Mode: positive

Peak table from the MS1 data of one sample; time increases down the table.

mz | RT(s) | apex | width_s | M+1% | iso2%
130.056 | 98 | 4.8e1 | 6 | - | -
133.069 | 99 | 1.1e1 | 5 | - | -
211.974 | 99 | 1.8e1 | 3 | - | -
113.972 | 100 | 2.6e1 | 6 | - | -
158.965 | 100 | 1.9e1 | 5 | - | -
143.967 | 101 | 1.5e1 | 6 | - | -
292.147 | 102 | 1.5e1 | 4 | - | -
322.598 | 104 | 1.3e1 | 3 | - | -
145.960 | 104 | 1.0e1 | 4 | - | -
128.957 | 105 | 1.6e1 | 7 | - | -
117.946 | 105 | 9.1e0 | 3 | - | -
158.969 | 106 | 1.8e1 | 10 | - | -
185.953 | 106 | 1.2e1 | 4 | - | -
127.045 | 106 | 1.1e1 | 6 | - | -
129.025 | 107 | 1.1e1 | 6 | - | -
141.965 | 108 | 5.9e1 | 18 | - | -
143.973 | 108 | 1.3e1 | 6 | - | -
166.063 | 108 | 5.7e1 | 8 | - | -
190.078 | 108 | 1.5e1 | 3 | - | -
696.096 | 109 | 5.1e1 | 3 | - | -
290.577 | 109 | 2.5e1 | 3 | - | -
308.104 | 109 | 2.0e1 | 3 | - | -
516.152 | 109 | 1.9e1 | 5 | - | -
114.974 | 109 | 1.1e1 | 4 | - | -
515.145 | 109 | 2.9e1 | 3 | - | -
333.153 | 110 | 5.1e1 | 3 | - | -
147.050 | 110 | 3.7e1 | 3 | - | -
113.967 | 110 | 2.3e1 | 4 | - | -
646.204 | 110 | 1.4e1 | 4 | - | -
816.292 | 110 | 2.8e1 | 4 | - | -
169.019 | 110 | 1.9e1 | 3 | - | -
155.007 | 110 | 1.6e1 | 5 | - | -
115.043 | 111 | 1.1e1 | 2 | - | -
153.080 | 111 | 9.9e0 | 3 | - | -
524.200 | 111 | 3.3e1 | 5 | - | -
102.097 | 111 | 2.2e1 | 14 | - | -
189.966 | 111 | 1.8e1 | 2 | - | -
245.080 | 111 | 1.6e1 | 5 | - | -
159.037 | 112 | 1.7e1 | 4 | - | -
145.022 | 112 | 1.4e1 | 5 | - | -
129.022 | 112 | 1.1e1 | 8 | - | -
137.082 | 112 | 3.0e1 | 5 | - | -
667.090 | 113 | 4.6e1 | 3 | - | -
524.212 | 113 | 3.5e1 | 11 | - | -
242.571 | 113 | 1.3e1 | 3 | - | -
241.165 | 113 | 5.6e1 | 6 | - | -
119.053 | 113 | 4.6e1 | 4 | - | -
275.571 | 113 | 2.5e1 | 4 | - | -
213.136 | 113 | 1.1e1 | 5 | - | -
152.063 | 114 | 4.6e1 | 3 | - | -
189.962 | 114 | 1.7e1 | 3 | - | -
159.033 | 114 | 2.1e1 | 5 | - | -
260.174 | 115 | 4.2e1 | 4 | - | -
189.130 | 115 | 3.8e1 | 3 | - | -
170.047 | 115 | 3.5e1 | 4 | - | -
113.969 | 115 | 4.3e1 | 9 | - | -
230.171 | 115 | 9.1e0 | 3 | - | -
169.023 | 116 | 3.5e1 | 4 | - | -
169.018 | 116 | 2.7e1 | 4 | - | -
130.975 | 116 | 1.4e1 | 4 | - | -
142.057 | 116 | 1.1e1 | 4 | - | -
205.043 | 117 | 2.8e1 | 3 | - | -
247.137 | 119 | 4.7e1 | 5 | - | -
121.069 | 119 | 1.3e1 | 10 | - | -
219.146 | 120 | 4.2e1 | 2 | - | -
175.121 | 120 | 1.2e1 | 6 | - | -
141.965 | 120 | 4.2e1 | 8 | - | -
182.080 | 121 | 1.3e1 | 4 | - | -
130.058 | 121 | 1.3e1 | 5 | - | -
643.188 | 121 | 8.9e0 | 4 | - | -
130.970 | 122 | 1.6e1 | 6 | - | -
258.156 | 122 | 4.7e1 | 3 | - | -
116.079 | 122 | 3.0e1 | 6 | - | -
116.075 | 123 | 3.4e1 | 6 | - | -
148.063 | 124 | 9.1e0 | 6 | - | -
261.154 | 125 | 3.8e1 | 4 | - | -
113.970 | 126 | 4.2e1 | 18 | - | -
241.165 | 126 | 3.7e1 | 6 | - | -
184.067 | 127 | 2.6e1 | 5 | - | -
251.113 | 128 | 1.8e1 | 3 | - | -
333.187 | 129 | 1.4e1 | 4 | - | -
478.122 | 130 | 4.6e1 | 5 | - | -
130.974 | 130 | 2.1e1 | 8 | - | -
114.974 | 130 | 1.0e1 | 7 | - | -
241.159 | 131 | 2.6e1 | 5 | - | -
148.067 | 131 | 1.5e1 | 3 | - | -
568.154 | 132 | 5.1e1 | 3 | - | -
317.190 | 133 | 1.5e1 | 3 | - | -
128.955 | 133 | 2.5e1 | 11 | - | -
304.164 | 133 | 1.5e1 | 4 | - | -
130.050 | 133 | 9.1e0 | 4 | - | -
150.062 | 134 | 1.7e1 | 3 | - | -
574.138 | 134 | 1.9e1 | 5 | - | -
189.128 | 134 | 1.4e1 | 5 | - | -
361.201 | 134 | 1.3e1 | 4 | - | -
128.961 | 135 | 2.1e1 | 4 | - | -
317.184 | 135 | 9.1e0 | 3 | - | -
155.007 | 136 | 2.0e1 | 6 | - | -
166.093 | 136 | 1.2e1 | 5 | - | -
245.003 | 136 | 1.1e1 | 4 | - | -
335.141 | 136 | 3.1e1 | 3 | - | -
161.082 | 136 | 1.2e1 | 3 | - | -
239.106 | 138 | 2.0e1 | 3 | - | -
141.062 | 138 | 1.2e1 | 4 | - | -
374.212 | 138 | 9.2e0 | 5 | - | -
286.145 | 140 | 3.3e1 | 4 | - | -
186.957 | 140 | 1.3e1 | 14 | - | -
111.027 | 140 | 1.1e1 | 8 | - | -
283.140 | 141 | 5.6e1 | 5 | - | -
139.043 | 141 | 2.1e1 | 3 | - | -
310.189 | 141 | 1.1e1 | 7 | - | -
275.117 | 142 | 1.5e1 | 7 | - | -
132.111 | 142 | 9.1e0 | 3 | - | -
314.189 | 142 | 3.6e1 | 5 | - | -
111.023 | 142 | 1.7e1 | 9 | - | -
215.144 | 143 | 2.8e1 | 9 | - | -
128.960 | 143 | 2.7e1 | 2 | - | -
155.012 | 144 | 2.2e1 | 4 | - | -
322.099 | 144 | 1.0e1 | 5 | - | -
158.968 | 145 | 4.7e1 | 22 | - | -
179.053 | 145 | 4.1e1 | 7 | - | -
535.137 | 145 | 3.0e1 | 4 | - | -
155.007 | 146 | 2.7e1 | 6 | - | -
120.085 | 146 | 1.1e1 | 6 | - | -
187.070 | 147 | 2.3e1 | 3 | - | -
112.967 | 147 | 9.5e0 | 6 | - | -
130.972 | 147 | 2.4e1 | 17 | - | -
219.974 | 150 | 3.3e1 | 4 | - | -
116.077 | 150 | 2.2e1 | 3 | - | -
185.991 | 150 | 1.7e1 | 7 | - | -
247.977 | 151 | 2.6e1 | 5 | - | -
103.058 | 153 | 5.0e1 | 3 | - | -
111.020 | 153 | 1.2e1 | 4 | - | -
107.054 | 153 | 2.6e1 | 4 | - | -
446.241 | 153 | 1.1e1 | 6 | - | -
395.148 | 155 | 2.0e1 | 4 | - | -
111.024 | 155 | 1.2e1 | 3 | - | -
137.068 | 155 | 3.3e1 | 4 | - | -
139.980 | 155 | 1.0e1 | 4 | - | -
745.388 | 156 | 5.4e1 | 5 | 32 | -
344.093 | 156 | 3.3e1 | 3 | - | -
348.185 | 156 | 2.2e1 | 3 | - | -
155.007 | 156 | 2.6e1 | 5 | - | -
113.969 | 157 | 4.8e1 | 13 | - | -
245.006 | 158 | 8.7e0 | 3 | - | -
155.039 | 159 | 3.3e1 | 4 | - | -
137.031 | 159 | 1.2e1 | 2 | - | -
370.008 | 159 | 4.9e1 | 3 | - | -
157.136 | 159 | 2.1e1 | 4 | - | -
171.071 | 160 | 1.6e1 | 4 | - | -
158.969 | 160 | 4.9e1 | 15 | - | -
182.970 | 162 | 1.1e1 | 3 | - | -
242.104 | 163 | 3.3e1 | 3 | - | -
201.012 | 163 | 1.5e1 | 2 | - | -
111.025 | 163 | 1.5e1 | 5 | - | -
130.974 | 164 | 2.4e1 | 6 | - | -
113.970 | 164 | 5.2e1 | 37 | - | -
132.106 | 164 | 1.9e1 | 5 | - | -
279.141 | 165 | 5.1e1 | 3 | - | -
171.036 | 165 | 1.0e1 | 4 | - | -
360.220 | 165 | 1.8e1 | 3 | - | -
516.236 | 166 | 3.6e1 | 3 | - | -
405.163 | 166 | 3.4e1 | 5 | - | -
158.086 | 166 | 2.3e1 | 5 | - | -
159.035 | 167 | 4.3e1 | 3 | - | -
128.955 | 167 | 2.6e1 | 9 | - | -
102.094 | 167 | 2.2e1 | 17 | - | -
423.177 | 168 | 1.7e1 | 8 | - | -
130.976 | 168 | 2.8e1 | 9 | - | -
449.230 | 169 | 2.2e1 | 3 | - | -
186.968 | 169 | 1.7e1 | 5 | - | -
143.962 | 169 | 1.0e1 | 8 | - | -
155.004 | 169 | 3.1e1 | 7 | - | -
128.959 | 169 | 3.1e1 | 6 | - | -
275.023 | 170 | 1.8e1 | 5 | - | -
259.051 | 171 | 5.2e1 | 3 | - | -
159.035 | 171 | 4.1e1 | 3 | - | -
132.109 | 171 | 2.7e1 | 4 | - | -
158.007 | 171 | 1.0e1 | 7 | - | -
132.106 | 172 | 3.6e1 | 4 | - | -
111.027 | 173 | 1.6e1 | 4 | - | -
185.988 | 174 | 1.1e1 | 5 | - | -
130.973 | 175 | 2.8e1 | 9 | - | -
328.200 | 176 | 1.9e1 | 3 | - | -
135.107 | 176 | 3.4e1 | 3 | - | -
319.145 | 177 | 5.3e1 | 3 | - | -
102.096 | 177 | 2.6e1 | 7 | - | -
330.212 | 177 | 1.5e1 | 4 | - | -
229.163 | 178 | 3.7e1 | 9 | - | -
235.070 | 179 | 3.2e1 | 4 | - | -
155.009 | 181 | 2.9e1 | 10 | - | -
169.987 | 181 | 1.3e1 | 5 | - | -
128.956 | 182 | 3.3e1 | 4 | - | -
113.967 | 184 | 4.8e1 | 4 | - | -
206.050 | 184 | 2.5e1 | 3 | - | -
201.015 | 184 | 1.3e1 | 4 | - | -
100.512 | 185 | 9.1e0 | 5 | - | -
128.959 | 185 | 3.0e1 | 8 | - | -
236.160 | 185 | 2.3e1 | 4 | - | -
334.152 | 186 | 1.3e1 | 3 | - | -
116.075 | 187 | 1.6e1 | 8 | - | -
230.169 | 187 | 1.3e1 | 5 | - | -
758.195 | 187 | 2.8e1 | 4 | - | -
158.967 | 188 | 4.7e1 | 26 | - | -
130.969 | 188 | 2.3e1 | 4 | - | -
155.005 | 189 | 2.2e1 | 8 | - | -
112.966 | 189 | 8.7e0 | 5 | - | -
352.197 | 190 | 1.1e1 | 4 | - | -
288.197 | 191 | 1.1e1 | 5 | - | -
623.214 | 191 | 4.3e1 | 4 | - | -
263.155 | 192 | 3.3e1 | 3 | - | -
144.087 | 192 | 1.7e1 | 2 | - | -
209.100 | 192 | 2.6e1 | 5 | - | -
110.019 | 193 | 9.0e0 | 4 | - | -
207.069 | 194 | 4.3e1 | 3 | - | -
267.141 | 194 | 4.1e1 | 4 | - | -
113.064 | 194 | 1.9e1 | 3 | - | -
111.023 | 194 | 1.9e1 | 26 | - | -
155.001 | 194 | 2.5e1 | 5 | - | -
727.217 | 196 | 5.0e1 | 3 | - | -
158.011 | 196 | 1.5e1 | 2 | - | -
501.138 | 196 | 1.1e1 | 5 | - | -
171.073 | 199 | 3.4e1 | 2 | - | -
169.057 | 200 | 2.2e1 | 4 | - | -
757.233 | 200 | 4.8e1 | 4 | - | -
128.957 | 200 | 3.2e1 | 11 | - | -
222.125 | 200 | 1.4e1 | 5 | - | -
115.971 | 200 | 9.1e0 | 8 | - | -
155.006 | 201 | 2.8e1 | 7 | - | -
727.205 | 201 | 2.0e1 | 3 | - | -
102.095 | 202 | 2.1e1 | 10 | - | -
205.112 | 202 | 1.1e1 | 3 | - | -
581.160 | 202 | 5.0e1 | 4 | - | -
111.987 | 203 | 9.1e0 | 3 | - | -
158.967 | 204 | 5.2e1 | 6 | - | -
259.123 | 204 | 3.1e1 | 8 | - | -
112.024 | 204 | 9.1e0 | 7 | - | -
568.130 | 204 | 2.5e1 | 5 | - | -
389.244 | 204 | 2.3e1 | 3 | - | -
130.972 | 205 | 3.0e1 | 21 | - | -
147.049 | 205 | 2.7e1 | 4 | - | -
102.097 | 205 | 2.6e1 | 4 | - | -
295.169 | 205 | 2.5e1 | 2 | - | -
163.076 | 205 | 9.1e0 | 4 | - | -
444.222 | 206 | 3.9e1 | 4 | - | -
111.025 | 209 | 2.2e1 | 13 | - | -
544.289 | 209 | 9.3e0 | 4 | - | -
110.025 | 209 | 9.1e0 | 5 | - | -
259.119 | 211 | 3.3e1 | 6 | - | -
316.235 | 212 | 1.3e1 | 4 | - | -
458.140 | 213 | 1.3e1 | 5 | - | -
177.067 | 213 | 1.2e1 | 4 | - | -
363.117 | 213 | 6.1e1 | 2 | - | -
704.230 | 213 | 2.2e1 | 2 | - | -
130.968 | 213 | 1.9e1 | 6 | - | -
603.300 | 213 | 1.8e1 | 2 | - | -
349.114 | 214 | 1.2e1 | 3 | - | -
1795.352 | 216 | 2.2e1 | 3 | - | -
292.134 | 216 | 1.2e1 | 4 | - | -
608.621 | 216 | 3.9e1 | 4 | - | -
611.128 | 216 | 2.3e1 | 5 | - | -
586.228 | 216 | 2.0e1 | 4 | - | -
595.161 | 217 | 2.3e1 | 4 | - | -
635.081 | 217 | 2.0e1 | 4 | - | -
600.136 | 217 | 1.8e1 | 4 | - | -
615.151 | 217 | 1.4e1 | 4 | - | -
439.206 | 218 | 3.6e1 | 2 | - | -
501.133 | 218 | 1.9e1 | 3 | - | -
437.194 | 218 | 2.9e1 | 4 | - | -
155.010 | 218 | 2.3e1 | 4 | - | -
495.312 | 218 | 2.0e1 | 3 | - | -
201.029 | 218 | 1.0e1 | 4 | - | -
499.135 | 218 | 9.1e0 | 3 | - | -
130.167 | 219 | 1.6e1 | 4 | - | -
565.160 | 220 | 3.1e1 | 4 | - | -
382.257 | 220 | 1.9e1 | 5 | - | -
191.149 | 221 | 3.3e1 | 2 | - | -
405.221 | 221 | 1.1e1 | 3 | - | -
147.052 | 222 | 4.8e1 | 4 | - | -
263.148 | 222 | 3.9e1 | 5 | - | -
280.088 | 222 | 3.4e1 | 3 | - | -
402.178 | 222 | 3.7e1 | 4 | - | -
130.972 | 223 | 2.6e1 | 14 | - | -
111.022 | 223 | 1.8e1 | 14 | - | -
113.970 | 223 | 5.6e1 | 35 | - | -
102.096 | 223 | 2.1e1 | 10 | - | -
158.003 | 223 | 9.1e0 | 5 | - | -
420.261 | 224 | 3.1e1 | 3 | - | -
111.024 | 224 | 2.2e1 | 9 | - | -
366.143 | 224 | 1.3e1 | 4 | - | -
606.331 | 224 | 1.2e1 | 4 | - | -
461.277 | 224 | 9.1e0 | 4 | - | -
728.221 | 224 | 1.9e1 | 2 | - | -
128.958 | 225 | 3.1e1 | 12 | - | -
155.011 | 225 | 2.3e1 | 6 | - | -
667.854 | 226 | 1.8e1 | 3 | - | -
110.020 | 226 | 9.1e0 | 6 | - | -
634.082 | 227 | 4.6e1 | 3 | - | -
1773.449 | 227 | 3.6e1 | 2 | - | -
1194.307 | 227 | 1.5e1 | 2 | - | -
676.081 | 227 | 1.2e1 | 4 | - | -
1795.373 | 228 | 4.9e1 | 3 | - | -
1218.205 | 228 | 2.3e1 | 4 | - | -
599.137 | 228 | 1.7e1 | 3 | - | -
683.090 | 228 | 1.7e1 | 3 | - | -
1199.261 | 228 | 1.6e1 | 3 | - | -
1183.280 | 228 | 2.7e1 | 4 | - | -
1797.385 | 228 | 2.2e1 | 3 | - | -
318.217 | 228 | 2.2e1 | 3 | - | -
924.631 | 228 | 1.4e1 | 5 | - | -
580.548 | 229 | 2.1e1 | 7 | - | -
139.972 | 229 | 1.1e1 | 5 | - | -
141.097 | 229 | 9.1e0 | 3 | - | -
629.125 | 230 | 1.6e1 | 6 | - | -
728.213 | 230 | 3.4e1 | 3 | - | -
634.072 | 231 | 5.8e1 | 4 | - | -
473.264 | 231 | 4.4e1 | 3 | - | -
635.085 | 231 | 4.1e1 | 6 | - | -
585.495 | 231 | 1.3e1 | 3 | - | -
318.047 | 231 | 2.4e1 | 5 | - | -
600.125 | 232 | 3.1e1 | 4 | 103 | -
601.118 | 232 | 1.4e1 | 4 | - | -
1184.259 | 232 | 2.5e1 | 4 | - | -
567.360 | 233 | 2.7e1 | 3 | - | -
302.220 | 233 | 2.4e1 | 5 | - | -
593.110 | 233 | 1.6e1 | 4 | - | -
724.093 | 234 | 3.3e1 | 3 | - | -
215.081 | 234 | 2.8e1 | 4 | - | -
458.232 | 234 | 5.1e1 | 2 | - | -
545.053 | 235 | 3.3e1 | 4 | - | -
128.953 | 235 | 2.4e1 | 6 | - | -
486.277 | 235 | 1.6e1 | 2 | - | -
649.130 | 235 | 2.9e1 | 4 | - | -
1833.485 | 235 | 2.7e1 | 3 | - | -
209.159 | 236 | 6.0e1 | 4 | - | -
633.150 | 236 | 4.7e1 | 4 | - | -
659.144 | 236 | 1.5e1 | 3 | - | -
158.966 | 237 | 4.6e1 | 9 | - | -
787.218 | 237 | 2.6e1 | 3 | - | -
113.970 | 237 | 4.4e1 | 10 | - | -
102.096 | 238 | 2.3e1 | 22 | - | -
461.265 | 238 | 1.8e1 | 4 | - | -
838.396 | 238 | 1.0e1 | 4 | - | -
130.971 | 239 | 2.1e1 | 8 | - | -
597.190 | 240 | 3.5e1 | 4 | - | -
640.300 | 240 | 2.2e1 | 2 | - | -
128.957 | 241 | 3.3e1 | 8 | - | -
191.151 | 242 | 4.4e1 | 3 | - | -
155.074 | 242 | 1.8e1 | 3 | - | -
592.126 | 243 | 5.2e1 | 3 | - | -
660.815 | 243 | 2.4e1 | 4 | - | -
432.279 | 243 | 1.8e1 | 3 | - | -
664.084 | 243 | 5.4e1 | 4 | - | -
452.235 | 243 | 3.9e1 | 4 | - | -
416.246 | 243 | 3.4e1 | 4 | - | -
403.267 | 243 | 1.6e1 | 4 | - | -
567.506 | 244 | 4.9e1 | 4 | - | -
569.201 | 244 | 3.6e1 | 5 | - | -
565.514 | 244 | 4.6e1 | 4 | - | -
587.147 | 244 | 4.5e1 | 4 | - | -
567.648 | 245 | 4.9e1 | 4 | - | -
728.214 | 245 | 3.8e1 | 3 | - | -
788.253 | 245 | 3.0e1 | 3 | - | -
572.224 | 245 | 1.2e1 | 4 | - | -
434.025 | 246 | 6.0e1 | 2 | - | -
151.044 | 247 | 5.2e1 | 4 | - | -
201.018 | 247 | 1.1e1 | 6 | - | -
169.053 | 248 | 3.0e1 | 2 | - | -
589.287 | 248 | 1.8e1 | 4 | - | -
141.059 | 249 | 3.0e1 | 3 | - | -
598.141 | 249 | 1.6e1 | 4 | - | -
130.974 | 249 | 1.5e1 | 6 | - | -
155.000 | 249 | 1.5e1 | 4 | - | -
1036.987 | 249 | 1.0e1 | 2 | - | -
177.055 | 249 | 9.1e0 | 4 | - | -
1747.370 | 249 | 3.1e1 | 3 | - | -
1185.261 | 249 | 2.5e1 | 4 | - | -
461.268 | 249 | 1.9e1 | 3 | - | -
618.080 | 250 | 6.1e1 | 5 | - | -
619.084 | 250 | 5.4e1 | 5 | - | -
664.087 | 250 | 5.0e1 | 3 | - | -
445.128 | 250 | 3.8e1 | 3 | - | -
665.079 | 250 | 2.7e1 | 6 | - | -
330.555 | 250 | 2.5e1 | 5 | - | -
592.630 | 250 | 2.7e1 | 4 | - | -
128.959 | 250 | 2.4e1 | 3 | - | -
158.966 | 251 | 4.1e1 | 8 | - | -
594.152 | 251 | 1.7e1 | 4 | - | -
159.106 | 252 | 2.7e1 | 2 | - | -
612.181 | 252 | 2.7e1 | 4 | - | -
594.140 | 252 | 2.1e1 | 6 | - | -
502.032 | 252 | 9.4e0 | 5 | - | -
177.060 | 253 | 2.5e1 | 4 | - | -
111.023 | 254 | 2.2e1 | 16 | - | -
130.972 | 254 | 2.3e1 | 4 | - | -
115.967 | 254 | 1.0e1 | 7 | - | -
332.125 | 255 | 3.7e1 | 2 | - | -
613.182 | 255 | 1.7e1 | 4 | - | -
655.179 | 255 | 1.3e1 | 4 | - | -
168.071 | 255 | 2.9e1 | 3 | - | -
